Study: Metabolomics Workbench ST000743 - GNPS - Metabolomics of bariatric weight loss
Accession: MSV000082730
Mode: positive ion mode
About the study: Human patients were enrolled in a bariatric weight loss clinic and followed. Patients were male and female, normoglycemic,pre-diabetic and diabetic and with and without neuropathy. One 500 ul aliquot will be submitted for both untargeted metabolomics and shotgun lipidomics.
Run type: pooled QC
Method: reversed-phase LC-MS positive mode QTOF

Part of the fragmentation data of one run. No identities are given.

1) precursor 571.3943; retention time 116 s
[59.063,7]
[89.061,13]
[133.086,28]
[134.089,8]
[177.111,16]
[178.116,6]
[283.177,4]
[327.200,6]
[328.203,5]
[371.225,93]
[372.230,100]
[512.284,6]
[513.359,13]
[554.434,32]

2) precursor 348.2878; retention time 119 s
[98.983,5]
[113.062,6]
[175.111,4]
[176.994,6]
[223.151,5]
[235.152,9]
[252.993,7]
[281.250,7]
[313.240,7]
[313.273,26]
[330.987,4]
[331.257,8]
[331.289,19]
[348.289,100]

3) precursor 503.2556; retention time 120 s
[83.051,4]
[171.119,6]
[175.014,4]
[227.046,4]
[283.104,4]
[313.122,24]
[369.189,7]
[435.170,4]
[444.243,5]
[447.193,41]
[467.380,6]
[467.401,5]
[503.256,100]

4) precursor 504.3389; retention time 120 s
[104.106,2]
[283.104,1]
[313.135,1]
[314.121,1]
[443.980,1]
[445.269,18]
[445.289,4]
[447.203,2]
[448.202,3]
[463.295,1]
[469.368,2]
[487.189,2]
[487.375,2]
[504.339,100]

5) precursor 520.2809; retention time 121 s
[171.115,3]
[184.074,6]
[227.043,2]
[283.112,2]
[313.123,16]
[339.170,2]
[369.190,2]
[447.194,32]
[461.245,2]
[502.401,4]
[503.255,100]

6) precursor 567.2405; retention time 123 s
[59.063,12]
[495.411,1]
[496.436,1]
[507.320,1]
[507.348,1]
[509.368,1]
[509.385,1]
[526.242,3]
[532.448,2]
[549.389,1]
[549.435,2]
[549.459,2]
[550.443,2]
[567.239,100]

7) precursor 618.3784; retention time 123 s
[88.113,26]
[119.085,1]
[531.272,2]
[616.408,1]
[618.377,100]

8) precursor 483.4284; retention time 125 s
[89.061,19]
[90.062,4]
[133.085,29]
[134.088,9]
[177.111,15]
[178.114,8]
[195.121,4]
[196.126,3]
[239.149,3]
[240.153,3]
[283.175,100]
[284.178,96]
[466.378,68]
[481.863,3]

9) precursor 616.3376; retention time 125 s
[86.072,15]
[337.247,3]
[338.238,5]
[339.255,2]
[416.243,4]
[498.151,11]
[557.163,30]
[563.406,2]
[575.375,3]
[598.435,4]
[599.449,2]
[614.215,6]
[616.335,100]

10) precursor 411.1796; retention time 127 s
[59.064,11]
[89.062,7]
[133.064,59]
[133.098,6]
[180.180,7]
[215.102,5]
[243.091,6]
[277.114,11]
[296.182,18]
[352.327,10]
[375.322,7]
[393.370,7]
[394.375,7]
[411.182,100]

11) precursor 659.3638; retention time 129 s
[87.057,12]
[128.117,3]
[129.103,62]
[129.140,3]
[171.149,5]
[433.157,2]
[553.267,3]
[599.220,2]
[599.249,1]
[599.333,6]
[615.127,2]
[618.199,1]
[623.478,3]
[659.371,100]

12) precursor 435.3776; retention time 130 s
[59.062,19]
[165.022,3]
[215.083,3]
[229.003,6]
[322.030,3]
[323.033,3]
[377.125,3]
[377.199,6]
[378.085,3]
[379.102,8]
[395.207,3]
[399.328,6]
[417.338,15]
[435.375,100]
